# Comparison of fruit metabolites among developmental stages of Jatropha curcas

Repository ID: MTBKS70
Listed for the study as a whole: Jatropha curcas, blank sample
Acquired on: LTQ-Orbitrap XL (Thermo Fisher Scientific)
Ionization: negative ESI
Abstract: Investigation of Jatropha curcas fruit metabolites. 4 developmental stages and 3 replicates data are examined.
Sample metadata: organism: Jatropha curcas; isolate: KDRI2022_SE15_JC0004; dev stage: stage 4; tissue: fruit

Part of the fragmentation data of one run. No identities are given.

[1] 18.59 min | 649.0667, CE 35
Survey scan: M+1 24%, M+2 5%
'289.0453': 2
'564.1037': 3
'573.0244': 6
'575.0635': 2
'599.3581': 11
'612.8458': 7
'630.8012': 100

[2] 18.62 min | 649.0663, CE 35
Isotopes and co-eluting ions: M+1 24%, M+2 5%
'289.1268': 2
'491.1016': 2
'499.8848': 2
'564.1904': 5
'572.7693': 8
'575.1091': 2
'599.4457': 17
'605.0368': 2
'612.7814': 9
'630.7264': 100

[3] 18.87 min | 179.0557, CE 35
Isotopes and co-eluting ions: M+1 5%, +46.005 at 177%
'86.9425': 20
'89.0449': 75
'100.9761': 12
'113.1435': 22
'119.0247': 32
'130.9812': 29
'135.0088': 26
'142.9603': 84
'149.1034': 17
'161.0076': 100

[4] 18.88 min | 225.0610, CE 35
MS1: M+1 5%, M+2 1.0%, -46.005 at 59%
'179.0587': 100
'207.0930': 3

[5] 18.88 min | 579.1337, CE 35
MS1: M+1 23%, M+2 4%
'369.1031': 14
'399.1457': 21
'429.2112': 6
'459.1079': 28
'471.0835': 8
'489.0648': 100
'501.1241': 3
'519.0425': 17
'543.1070': 2
'561.1333': 15

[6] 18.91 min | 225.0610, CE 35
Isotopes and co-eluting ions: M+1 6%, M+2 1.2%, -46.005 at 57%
'178.9545': 100
'207.0853': 2

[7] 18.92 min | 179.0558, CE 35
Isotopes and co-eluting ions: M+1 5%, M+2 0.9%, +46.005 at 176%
'89.0534': 90
'113.1047': 19
'119.0011': 28
'131.0239': 17
'134.9765': 18
'143.0972': 84
'149.0250': 16
'158.8645': 13
'161.1228': 100
'164.0308': 22

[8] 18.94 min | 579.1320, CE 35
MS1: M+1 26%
'369.1277': 16
'399.1592': 25
'429.0969': 8
'441.2341': 5
'459.0699': 69
'471.1095': 8
'489.1341': 100
'501.1295': 4
'519.0358': 17
'561.1078': 17

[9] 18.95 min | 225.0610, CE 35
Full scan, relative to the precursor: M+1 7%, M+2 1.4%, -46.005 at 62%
'178.9906': 100
'207.1055': 2

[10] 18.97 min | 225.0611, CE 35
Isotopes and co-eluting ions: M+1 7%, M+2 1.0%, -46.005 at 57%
'179.1027': 100
'207.0604': 3

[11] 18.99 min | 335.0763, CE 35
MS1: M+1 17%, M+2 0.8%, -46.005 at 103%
'289.0619': 100

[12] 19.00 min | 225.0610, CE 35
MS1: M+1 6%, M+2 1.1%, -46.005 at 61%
'178.9467': 100
'207.0450': 3

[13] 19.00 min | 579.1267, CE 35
'289.0864': 11
'369.1837': 12
'399.0827': 21
'429.2396': 6
'441.0849': 7
'459.0515': 100
'471.1815': 4
'489.0611': 47
'519.0455': 9
'561.1368': 9

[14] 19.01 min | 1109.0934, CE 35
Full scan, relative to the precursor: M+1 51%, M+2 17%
'463.0880': 1
'501.0974': 1
'670.9839': 3
'932.9341': 13
'934.8721': 27
'944.8926': 2
'946.9594': 2
'972.7743': 41
'990.7883': 2
'1048.7258': 100

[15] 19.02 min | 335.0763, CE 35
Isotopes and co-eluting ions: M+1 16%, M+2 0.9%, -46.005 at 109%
'289.0539': 100

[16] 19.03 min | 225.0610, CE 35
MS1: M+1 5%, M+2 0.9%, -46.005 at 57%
'179.0134': 100
'207.1540': 3

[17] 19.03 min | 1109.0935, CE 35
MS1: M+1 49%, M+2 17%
'501.0791': 2
'671.0924': 3
'802.9918': 1
'932.9135': 14
'934.2430': 2
'934.9058': 25
'944.9041': 2
'972.8389': 39
'990.7310': 2
'1048.7150': 100

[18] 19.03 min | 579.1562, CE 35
'289.0643': 11
'369.1957': 12
'399.1881': 23
'429.1147': 6
'441.0602': 7
'459.0912': 100
'471.1687': 3
'489.0403': 50
'519.1019': 9
'561.0643': 9

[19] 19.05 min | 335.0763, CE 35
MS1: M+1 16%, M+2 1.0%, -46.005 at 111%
'289.0842': 100

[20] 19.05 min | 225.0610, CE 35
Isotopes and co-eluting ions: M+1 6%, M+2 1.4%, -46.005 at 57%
'179.0330': 100
'207.1235': 2

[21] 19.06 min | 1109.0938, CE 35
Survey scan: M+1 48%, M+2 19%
'463.1392': 2
'670.9927': 4
'932.3732': 2
'932.9733': 12
'934.8713': 26
'944.9542': 2
'946.8748': 2
'972.7937': 43
'990.7504': 3
'1048.7681': 100

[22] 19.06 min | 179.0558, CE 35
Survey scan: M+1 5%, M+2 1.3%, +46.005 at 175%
'87.0311': 14
'89.0426': 72
'101.0372': 12
'113.0252': 14
'119.0966': 32
'130.8719': 17
'134.9889': 18
'143.1346': 77
'161.0689': 100
'164.1153': 20

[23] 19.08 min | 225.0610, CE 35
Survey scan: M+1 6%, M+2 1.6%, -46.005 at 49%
'179.0386': 100
'207.0025': 3

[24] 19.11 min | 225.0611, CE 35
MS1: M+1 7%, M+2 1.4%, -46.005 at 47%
'178.9604': 100
'207.0964': 5

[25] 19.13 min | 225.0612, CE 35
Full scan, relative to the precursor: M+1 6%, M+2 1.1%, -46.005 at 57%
'178.9275': 100
'207.1228': 3

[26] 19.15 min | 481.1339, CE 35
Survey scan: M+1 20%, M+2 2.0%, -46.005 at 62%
'153.1855': 2
'287.1050': 17
'318.6878': 2
'337.4164': 2
'435.0760': 100
'437.0956': 4
'459.2043': 5
'463.2233': 5
'466.8052': 1

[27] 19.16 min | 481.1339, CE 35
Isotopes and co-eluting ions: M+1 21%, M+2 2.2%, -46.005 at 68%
'287.0130': 9
'319.0364': 1
'355.1070': 2
'409.3495': 1
'435.0301': 100
'435.6889': 1
'463.0506': 4
'471.8622': 1

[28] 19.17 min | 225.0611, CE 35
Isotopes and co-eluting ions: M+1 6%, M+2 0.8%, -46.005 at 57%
'179.0486': 100
'207.1006': 2

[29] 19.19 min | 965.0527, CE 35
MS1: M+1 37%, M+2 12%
'856.8491': 5
'858.9649': 2
'874.8785': 100
'884.8965': 2
'892.8043': 5
'902.8891': 30
'918.8305': 1
'920.2637': 2
'920.8875': 7
'946.6711': 64

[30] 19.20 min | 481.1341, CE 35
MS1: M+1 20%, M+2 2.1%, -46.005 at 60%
'193.0013': 4
'287.0195': 17
'288.2373': 6
'319.2061': 5
'355.1243': 12
'435.1063': 100
'437.0050': 8
'438.1076': 5
'458.9048': 7
'463.0908': 28

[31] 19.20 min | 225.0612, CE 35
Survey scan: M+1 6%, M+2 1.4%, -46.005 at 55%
'179.0455': 100
'207.1232': 3

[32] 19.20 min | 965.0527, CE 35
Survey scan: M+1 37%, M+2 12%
'858.0477': 5
'875.0833': 33
'875.9133': 100
'893.7924': 5
'902.9117': 7
'903.8394': 34
'920.9471': 4
'921.8198': 8
'946.9055': 20
'947.8581': 72

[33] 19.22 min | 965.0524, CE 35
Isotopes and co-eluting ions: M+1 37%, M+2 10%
'856.9136': 4
'858.9041': 2
'874.8376': 100
'884.9290': 2
'892.9058': 4
'902.3044': 4
'902.9047': 25
'918.7227': 1
'920.8879': 10
'946.6658': 65

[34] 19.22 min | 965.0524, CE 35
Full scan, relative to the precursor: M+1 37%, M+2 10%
'857.9759': 4
'875.0518': 48
'875.8956': 100
'893.8133': 6
'902.8297': 12
'903.8493': 32
'920.6503': 4
'921.7111': 10
'946.7278': 29
'947.7167': 75

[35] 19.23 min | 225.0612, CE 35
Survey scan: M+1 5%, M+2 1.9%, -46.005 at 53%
'178.9783': 100
'206.9790': 4

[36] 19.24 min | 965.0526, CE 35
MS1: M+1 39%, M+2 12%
'856.7968': 4
'858.8679': 2
'874.8644': 100
'884.8233': 3
'892.9333': 4
'902.7891': 30
'918.8275': 2
'920.7763': 8
'946.6446': 65

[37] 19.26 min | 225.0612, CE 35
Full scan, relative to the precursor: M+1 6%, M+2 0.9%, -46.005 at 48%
'178.9247': 100
'206.9984': 5

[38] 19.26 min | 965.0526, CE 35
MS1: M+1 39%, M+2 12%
'857.9140': 5
'875.1127': 23
'876.0009': 100
'893.8936': 5
'903.1624': 8
'903.8889': 30
'921.2314': 3
'921.9084': 7
'947.0457': 16
'947.7403': 63

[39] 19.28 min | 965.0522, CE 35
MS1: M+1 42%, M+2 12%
'856.9491': 5
'858.9544': 2
'874.8249': 100
'884.8951': 3
'892.9259': 3
'902.7671': 31
'918.8384': 1
'920.2833': 1
'920.9117': 8
'946.6889': 65

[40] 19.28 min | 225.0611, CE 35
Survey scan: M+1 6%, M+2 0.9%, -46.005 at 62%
'178.9626': 100
'195.1873': 1
'207.1507': 5

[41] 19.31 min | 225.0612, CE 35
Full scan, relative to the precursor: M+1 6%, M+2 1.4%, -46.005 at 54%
'179.0650': 100
'207.1088': 4

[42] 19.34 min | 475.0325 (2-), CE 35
'452.1114': 1
'453.1159': 10
'466.0180': 100

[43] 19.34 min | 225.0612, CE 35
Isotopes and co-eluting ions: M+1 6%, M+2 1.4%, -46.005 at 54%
'161.0532': 1
'179.0110': 100
'207.1839': 4

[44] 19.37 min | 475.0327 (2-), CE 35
'452.1684': 2
'453.1844': 9
'457.1481': 1
'466.0218': 100

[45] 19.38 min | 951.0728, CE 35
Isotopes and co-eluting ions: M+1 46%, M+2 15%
'301.1036': 3
'445.0392': 1
'461.0616': 1
'613.0118': 2
'914.8494': 2
'932.8383': 100

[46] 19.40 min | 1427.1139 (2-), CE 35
'1428.3004': 100

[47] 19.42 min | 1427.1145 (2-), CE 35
'1427.5413': 100

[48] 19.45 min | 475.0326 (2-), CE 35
'452.0836': 2
'453.1192': 8
'465.9910': 100

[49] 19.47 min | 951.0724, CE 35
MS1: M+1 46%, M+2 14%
'301.0328': 2
'302.0581': 1
'916.9307': 2
'932.9985': 2
'934.8184': 100

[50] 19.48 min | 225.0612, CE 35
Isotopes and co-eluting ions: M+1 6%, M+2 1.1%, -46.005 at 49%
'163.0905': 1
'178.9905': 100
'181.0498': 1
'207.0624': 3

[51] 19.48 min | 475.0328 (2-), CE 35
'452.1286': 2
'453.0980': 11
'466.0362': 100

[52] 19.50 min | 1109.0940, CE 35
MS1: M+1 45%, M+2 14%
'501.0909': 1
'613.0418': 1
'671.0785': 4
'932.9750': 11
'934.9524': 28
'945.0237': 3
'946.8186': 2
'972.8617': 45
'990.9185': 3
'1048.7927': 100

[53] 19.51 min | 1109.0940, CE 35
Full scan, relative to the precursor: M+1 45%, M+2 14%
'671.9826': 3
'933.0216': 3
'933.9028': 12
'935.0529': 6
'936.0322': 27
'972.9950': 8
'973.8804': 41
'991.8870': 3
'1049.0032': 13
'1049.8693': 100

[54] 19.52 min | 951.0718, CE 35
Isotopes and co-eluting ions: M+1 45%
'301.0123': 4
'445.0949': 1
'461.1364': 1
'612.9025': 2
'915.0181': 1
'932.8441': 100

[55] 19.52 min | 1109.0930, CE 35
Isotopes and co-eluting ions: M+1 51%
'501.0615': 1
'613.0186': 2
'671.0236': 3
'932.8754': 15
'934.8707': 26
'944.9633': 2
'946.9668': 2
'972.7983': 44
'991.0220': 2
'1048.7301': 100

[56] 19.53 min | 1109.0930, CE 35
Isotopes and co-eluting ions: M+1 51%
'672.0038': 3
'932.9125': 4
'933.9117': 12
'935.2107': 13
'935.9874': 22
'973.0063': 14
'973.8710': 40
'991.9036': 3
'1048.9644': 33
'1049.8331': 100

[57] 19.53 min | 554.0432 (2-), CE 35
'467.1509': 19
'473.1345': 99
'481.0834': 14
'494.9981': 100
'516.9847': 49
'523.8926': 14
'532.0782': 13
'540.0577': 8
'544.9747': 14
'932.8073': 9

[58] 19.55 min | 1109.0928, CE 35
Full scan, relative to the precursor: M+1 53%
'463.0579': 1
'501.0411': 1
'670.9330': 4
'803.0117': 1
'932.8594': 12
'934.9135': 28
'944.9371': 2
'972.8007': 45
'990.9644': 2
'1048.7312': 100

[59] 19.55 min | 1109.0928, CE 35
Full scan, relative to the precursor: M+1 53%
'671.9767': 2
'932.9780': 3
'933.9246': 11
'935.0702': 5
'935.9495': 22
'945.9535': 2
'973.3258': 18
'973.9496': 31
'991.9437': 2
'1049.7196': 100

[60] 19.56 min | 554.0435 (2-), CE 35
'467.0927': 22
'473.0729': 88
'481.0679': 11
'494.9767': 100
'516.9943': 49
'523.8635': 13
'531.9647': 11
'539.9994': 8
'545.0248': 15
'932.7126': 10
